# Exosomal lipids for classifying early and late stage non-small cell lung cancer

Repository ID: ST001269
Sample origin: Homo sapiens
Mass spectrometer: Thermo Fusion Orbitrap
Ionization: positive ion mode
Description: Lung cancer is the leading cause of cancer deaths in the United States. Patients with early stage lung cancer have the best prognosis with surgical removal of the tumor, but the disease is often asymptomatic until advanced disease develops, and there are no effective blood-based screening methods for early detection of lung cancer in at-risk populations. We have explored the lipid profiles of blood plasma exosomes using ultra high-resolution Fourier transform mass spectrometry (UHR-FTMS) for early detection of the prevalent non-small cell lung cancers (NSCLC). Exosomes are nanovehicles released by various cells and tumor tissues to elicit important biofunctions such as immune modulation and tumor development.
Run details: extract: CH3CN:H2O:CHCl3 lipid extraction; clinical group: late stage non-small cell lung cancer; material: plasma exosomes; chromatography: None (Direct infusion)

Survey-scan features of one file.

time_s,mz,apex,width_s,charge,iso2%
68,173.449,1.2e5,22,-,-
74,540.535,3.4e4,65,-,-
79,874.786,7.5e5,22,-,-
79,708.809,4.3e4,59,-,-
84,300.202,3.2e5,48,-,-
84,203.184,4.2e4,108,-,-
84,685.532,3.7e4,108,-,-
84,797.625,3.3e4,65,-,-
84,835.758,3.3e4,43,-,-
90,761.588,4.8e5,38,-,-
90,897.731,1.3e5,70,-,-
95,786.825,3.1e4,43,-,-
101,676.864,4.0e4,70,-,-
111,371.316,3.8e4,49,-,-
111,243.942,3.7e4,81,-,-
117,359.204,4.1e4,75,-,-
117,287.222,3.8e4,75,-,-
117,697.611,3.7e4,97,-,-
122,202.180,3.8e5,339,-,-
122,900.801,2.8e5,54,-,-
122,897.730,1.3e5,27,-,-
122,757.557,4.0e4,32,-,-
122,332.316,3.5e4,48,-,-
122,713.554,3.4e4,86,-,-
127,761.588,4.3e5,38,-,-
127,879.819,8.8e4,54,-,-
127,1337.135,3.8e4,86,-,-
127,1334.020,3.3e4,38,-,-
138,786.825,4.7e4,22,-,-
144,900.801,2.6e5,22,-,-
149,300.202,4.5e5,43,-,-
149,922.734,4.6e4,135,-,-
154,1217.625,6.9e4,48,-,-
160,709.624,5.4e4,81,-,-
160,835.604,4.7e4,81,-,-
160,406.953,4.1e4,48,-,-
160,850.728,3.9e4,92,-,-
165,368.425,1.9e6,102,1,3
165,388.254,1.4e6,189,1,-
165,344.228,1.1e6,189,-,-
165,195.123,8.9e5,108,-,-
165,239.149,4.2e5,221,-,-
165,900.801,3.3e5,22,-,-
165,340.394,2.3e5,102,1,-
165,283.175,2.2e5,162,-,-
165,550.629,1.7e5,189,-,-
165,608.385,1.5e5,129,-,-
165,638.608,1.3e5,102,1,-
165,548.504,1.3e5,118,1,-
165,217.105,1.1e5,75,-,-
165,415.254,9.4e4,145,-,-
165,300.290,8.0e4,312,-,-
165,692.406,7.5e4,253,-,-
165,724.718,7.3e4,102,-,-
165,212.149,6.9e4,113,-,-
165,667.643,6.8e4,81,-,-
165,301.205,6.7e4,162,-,-
165,608.473,5.2e4,81,-,-
165,280.263,5.1e4,118,-,-
165,398.374,4.7e4,59,-,-
165,284.331,4.5e4,81,-,-
165,312.362,4.1e4,48,-,-
165,433.331,3.9e4,54,-,-
171,874.786,9.8e5,92,-,-
171,897.731,1.7e5,48,-,-
171,430.265,7.6e4,259,-,-
171,610.577,6.2e4,81,-,-
171,517.305,5.7e4,210,-,-
176,327.201,4.1e5,162,1,-
176,731.606,2.5e5,296,-,-
176,604.354,2.0e5,156,-,-
176,522.597,1.2e5,81,1,-
176,372.347,1.2e5,113,-,-
176,384.223,1.1e5,124,-,-
176,745.468,7.1e4,118,-,-
176,343.296,6.8e4,108,-,-
176,494.566,6.0e4,38,-,-
176,273.298,5.2e4,156,-,-
176,714.619,4.9e4,54,-,-
176,844.739,4.9e4,54,-,-
176,385.346,4.8e4,97,-,-
176,746.890,4.6e4,48,-,-
176,411.223,4.3e4,54,-,-
176,870.703,4.0e4,129,-,-
176,286.952,3.9e4,59,-,-
176,414.431,3.6e4,43,-,-
181,432.280,1.2e6,194,1,-
181,476.307,9.1e5,189,-,-
181,300.202,6.3e5,92,-,-
181,520.333,5.8e5,237,1,-
181,564.359,3.6e5,329,-,-
181,256.175,2.9e5,102,-,-
181,371.228,2.8e5,151,1,-
181,560.328,2.5e5,162,1,-
181,472.275,2.3e5,167,1,-
181,400.379,1.7e5,108,1,-
181,648.380,1.4e5,162,-,-
181,336.326,1.4e5,285,-,-
181,345.231,1.3e5,167,-,-
181,666.639,1.2e5,102,-,-
181,367.336,1.1e5,108,-,-
181,386.238,9.7e4,151,-,-
181,426.311,7.2e4,92,-,-
181,284.295,4.9e4,86,-,-
181,582.458,4.8e4,113,-,-
181,652.500,4.8e4,54,-,-
181,512.504,4.5e4,97,-,-
181,340.197,4.5e4,59,-,-
181,742.575,4.5e4,124,-,-
181,825.774,4.1e4,70,-,-
181,675.544,4.0e4,75,-,-
187,879.820,1.1e5,54,-,-
187,696.687,7.4e4,129,-,-
187,682.671,4.8e4,86,-,-
187,760.641,4.7e4,232,-,-
187,831.805,4.2e4,92,-,-
187,371.316,4.1e4,65,-,-
187,332.316,4.0e4,43,-,-
192,900.801,3.7e5,54,-,-
192,605.357,5.4e4,118,-,-
192,584.473,4.7e4,140,-,-
192,569.433,4.4e4,59,-,-
192,872.719,3.9e4,32,-,-
198,516.302,2.5e5,162,-,-
198,428.249,1.8e5,162,-,-
198,272.258,1.1e5,232,-,-
198,564.499,1.1e5,258,-,-
198,474.291,8.2e4,312,-,-
198,367.196,6.3e4,113,-,-
198,668.655,5.6e4,92,-,-
198,636.359,5.2e4,183,-,-
203,477.310,1.8e5,259,-,-
203,432.360,6.6e4,145,-,-
203,518.317,6.3e4,334,-,-
203,342.212,5.0e4,86,-,-
203,626.484,5.0e4,86,-,-
203,888.801,4.7e4,189,-,-
208,404.329,1.3e5,162,-,-
208,256.263,6.2e4,388,-,-
208,562.343,5.9e4,172,-,-
208,611.184,5.4e4,43,-,-
208,196.126,5.4e4,151,-,-
208,454.342,4.7e4,75,-,-
208,279.232,4.7e4,75,-,-
214,270.978,1.5e5,135,-,-
214,678.902,6.7e4,183,-,-
214,313.971,4.4e4,156,-,-
214,738.733,4.3e4,27,-,-
214,805.555,4.1e4,86,-,-
219,173.449,1.7e5,65,-,-
219,583.470,8.5e4,151,-,-
219,606.546,6.7e4,307,-,-
219,652.412,6.3e4,318,-,-
219,906.847,5.4e4,102,-,-
219,733.622,4.6e4,113,-,-
219,654.640,3.9e4,38,-,-
219,205.159,3.7e4,38,-,-
224,874.786,9.9e5,65,-,-
224,897.731,1.8e5,65,-,-
224,879.820,1.2e5,97,-,-
224,681.420,1.1e5,140,1,-
224,569.454,6.3e4,350,-,-
224,852.801,6.3e4,382,-,-
224,710.702,5.3e4,92,-,-
224,333.204,4.5e4,43,-,-
230,203.107,4.9e4,27,-,-
230,211.133,4.5e4,140,-,-
235,197.117,3.5e4,48,-,-
241,542.927,1.1e5,118,-,-
241,474.940,1.1e5,188,-,-
241,610.915,9.0e4,188,-,-
241,661.532,4.0e4,59,-,-
251,746.606,4.5e4,48,-,-
257,429.089,4.6e4,65,-,-
268,300.202,4.5e5,38,-,-
268,599.444,1.3e5,334,-,-
268,359.256,3.6e4,38,-,-
268,908.776,3.5e4,38,-,-
273,761.588,5.6e5,145,-,-
273,897.731,1.8e5,54,1,-
273,359.204,5.4e4,264,-,-
273,295.190,5.1e4,178,-,-
273,608.473,4.9e4,43,-,-
273,835.604,4.4e4,54,-,-
273,1320.158,4.4e4,59,-,-
273,831.805,4.0e4,54,-,-
273,485.303,3.8e4,32,-,-
273,797.625,3.8e4,54,-,-
273,284.295,3.6e4,43,-,-
278,1317.214,6.3e4,102,-,-
278,924.750,6.1e4,528,-,-
278,490.870,4.5e4,65,-,-
284,217.107,6.2e4,248,-,-
284,349.178,5.4e4,302,-,-
284,432.238,4.7e4,59,-,-
289,422.882,3.7e4,43,-,-
294,463.146,1.5e5,447,-,-
294,538.162,5.9e4,426,-,-
294,786.825,5.1e4,59,-,-
294,447.117,4.9e4,65,-,-
294,757.622,3.8e4,70,-,-
300,719.854,7.4e4,102,-,-
300,608.877,6.5e4,92,-,-
300,640.833,6.4e4,43,-,-
300,567.892,6.3e4,92,-,-
300,436.870,4.5e4,81,-,-
300,281.175,3.7e4,54,-,-
311,761.588,7.1e5,48,-,-
311,712.551,1.9e5,549,-,-
311,770.606,4.8e4,97,-,-
311,899.739,4.6e4,102,-,-
311,551.381,4.1e4,43,-,-
316,874.786,1.2e6,38,-,-
316,900.801,4.1e5,113,-,-
316,896.719,1.5e5,382,-,-
316,690.567,1.1e5,452,-,-
316,922.734,6.8e4,393,-,-
316,746.606,5.5e4,65,-,-
316,906.843,5.0e4,92,-,-
316,1339.203,4.3e4,75,-,-
321,870.703,5.6e4,140,-,-
321,167.070,5.1e4,54,-,-
321,569.385,4.7e4,70,-,-
327,268.263,1.0e5,345,-,-
327,408.308,4.9e4,205,-,-
327,207.138,4.5e4,102,-,-
332,288.290,1.8e6,339,1,-
332,316.321,5.3e5,339,1,-
332,701.410,4.7e5,345,1,10
332,286.274,4.6e5,334,-,-
332,300.202,4.5e5,48,1,-
332,711.548,3.8e5,452,-,-
332,376.298,3.3e5,496,-,-
332,895.715,2.9e5,345,-,-
332,228.269,2.1e5,323,-,-
332,249.185,2.1e5,334,-,-
332,578.514,1.9e5,323,1,-
332,298.310,1.7e5,183,-,-
332,314.305,1.6e5,189,-,-
332,789.619,1.5e5,22,-,-
332,270.315,1.5e5,345,-,-
332,893.700,1.4e5,226,-,-
332,353.209,1.2e5,275,-,-
332,300.326,1.1e5,183,-,-
332,277.180,1.1e5,361,-,-
332,221.117,1.1e5,350,-,-
332,585.428,8.4e4,280,-,-
332,352.160,8.2e4,345,-,-
332,820.739,7.7e4,345,-,-
332,888.802,7.6e4,151,-,-
332,330.300,6.6e4,339,-,-
332,1337.135,6.2e4,237,-,-
332,835.604,6.2e4,86,-,-
332,1215.747,5.9e4,275,-,-
332,313.201,5.5e4,151,-,-
332,258.170,5.4e4,162,-,-
332,906.845,5.4e4,183,-,-
332,661.532,5.2e4,135,-,-
332,485.290,5.1e4,108,-,-
332,255.123,4.9e4,70,-,-
332,844.739,4.8e4,38,-,-
332,626.484,4.7e4,32,-,-
332,274.274,4.7e4,156,-,-
332,328.205,4.6e4,102,-,-
332,584.473,4.6e4,81,-,-
332,538.431,4.6e4,70,-,-
332,605.357,4.6e4,65,-,-
332,713.554,4.5e4,108,-,-
332,814.626,4.2e4,242,-,-
332,181.122,3.9e4,86,-,-
338,338.342,3.0e6,544,-,-
338,687.548,1.3e6,560,1,11
338,270.279,5.6e5,339,-,-
338,529.462,5.5e5,339,1,-
338,897.731,2.6e5,86,-,-
338,689.563,2.3e5,544,-,-
338,258.279,2.2e5,312,-,-
338,255.159,1.4e5,242,-,-
338,696.607,1.1e5,539,-,-
338,473.399,1.1e5,339,-,-
338,921.731,1.0e5,291,-,-
338,430.244,1.0e5,118,-,-
338,565.433,6.6e4,377,-,-
338,600.447,6.3e4,280,-,-
338,569.364,6.3e4,474,-,-
338,850.728,6.1e4,409,-,-
338,795.609,6.1e4,393,-,-
338,1317.214,6.1e4,162,-,-
338,256.300,5.5e4,334,-,-
338,332.316,5.5e4,86,-,-
338,562.343,5.5e4,32,-,-
338,253.180,5.3e4,232,-,-
338,297.170,5.0e4,156,-,-
338,512.504,4.9e4,81,-,-
338,674.672,4.8e4,280,-,-
338,742.575,4.8e4,59,-,-
338,327.217,4.8e4,129,-,-
338,203.107,4.4e4,356,-,-
338,713.563,3.9e4,59,-,-
343,663.548,1.1e5,452,1,-
343,879.820,1.1e5,135,-,-
343,540.535,5.0e4,59,-,-
343,197.117,5.0e4,129,-,-
348,582.465,1.4e5,339,-,-
348,789.619,1.2e5,43,-,-
348,377.301,8.0e4,463,-,-
348,685.532,5.8e4,377,-,-
348,611.184,4.2e4,178,-,-
348,310.310,4.1e4,81,-,-
354,211.096,5.0e4,280,-,-
359,697.611,6.0e4,372,-,-
359,786.825,5.9e4,172,-,-
359,675.544,4.1e4,48,-,-
359,610.915,3.8e4,32,-,-
370,582.863,1.8e5,318,-,-
370,678.902,3.8e4,32,-,-
381,874.786,1.0e6,48,-,-
381,603.394,9.7e4,199,-,-
381,759.587,6.4e4,259,-,-
381,867.684,5.5e4,350,-,-
381,713.553,5.0e4,65,-,-
381,281.211,4.8e4,92,-,-
381,906.848,4.8e4,113,-,-
381,313.971,4.6e4,302,-,-
381,802.688,4.3e4,27,-,-
381,746.606,3.8e4,48,-,-
386,584.462,4.1e4,86,-,-
391,300.202,3.6e5,27,-,-
391,789.620,1.3e5,210,-,-
391,802.556,6.3e4,269,-,-
391,1336.132,5.0e4,226,-,-
391,1340.206,4.8e4,27,-,-
391,274.274,4.0e4,59,-,-
397,897.731,1.8e5,65,-,-
397,713.554,5.6e4,210,-,-
397,708.809,5.2e4,226,-,-
402,650.850,1.4e5,194,-,-
402,514.875,1.3e5,242,-,-
408,640.821,6.5e4,215,-,-
408,742.575,3.4e4,70,-,-
413,986.926,4.5e4,75,-,-
413,870.703,4.4e4,32,-,-
413,1324.262,3.6e4,38,-,-
413,713.563,3.4e4,43,-,-
418,878.729,5.0e4,108,-,-
418,920.718,4.1e4,92,-,-
418,760.219,3.3e4,38,-,-
429,735.573,5.5e4,178,-,-
429,463.150,5.3e4,199,-,-
429,805.555,3.9e4,54,-,-
434,300.202,3.6e5,59,-,-
434,572.834,7.0e4,372,-,-
434,504.846,5.7e4,86,-,-
434,844.739,5.0e4,97,-,-
434,896.797,4.7e4,43,-,-
434,217.107,4.6e4,54,-,-
434,200.201,4.3e4,43,-,-
434,770.606,4.2e4,54,-,-
434,641.838,4.1e4,129,-,-
434,860.770,3.7e4,43,-,-
434,638.608,3.6e4,38,-,-
445,900.801,3.0e5,43,-,-
445,1317.218,6.0e4,129,-,-
445,583.470,5.7e4,167,-,-
445,255.123,4.5e4,54,-,-
445,669.558,4.1e4,38,-,-
445,332.316,3.9e4,70,-,-
445,429.089,3.7e4,81,-,-
445,908.776,3.3e4,43,-,-
451,310.913,4.9e4,75,-,-
456,897.731,1.5e5,43,-,-
456,879.820,8.5e4,32,-,-
456,759.221,5.8e4,178,-,-
456,648.462,4.7e4,43,-,-
456,1008.908,4.0e4,70,-,-
461,652.500,3.4e4,43,-,-
467,692.480,4.0e4,59,-,-
467,757.557,3.2e4,27,-,-
472,848.539,3.1e4,48,-,-
478,676.863,4.7e4,97,-,-
478,787.841,4.5e4,81,-,-
478,1339.203,3.9e4,86,-,-
478,641.149,3.6e4,135,-,-
478,630.804,3.1e4,43,-,-
478,684.803,3.1e4,43,-,-
483,300.202,2.1e5,38,-,-
483,354.895,2.9e4,43,-,-
488,628.859,5.3e4,172,-,-
488,596.899,5.2e4,43,-,-
488,546.831,4.8e4,172,-,-
488,504.846,4.3e4,92,-,-
488,300.895,4.2e4,65,-,-
488,424.897,3.7e4,43,-,-
488,528.912,3.5e4,43,-,-
488,460.924,3.3e4,43,-,-
499,651.866,8.6e4,259,-,-
499,431.917,4.8e4,172,-,-
499,437.186,3.9e4,81,-,-
499,776.807,3.3e4,75,-,-
505,838.838,1.6e5,259,-,-
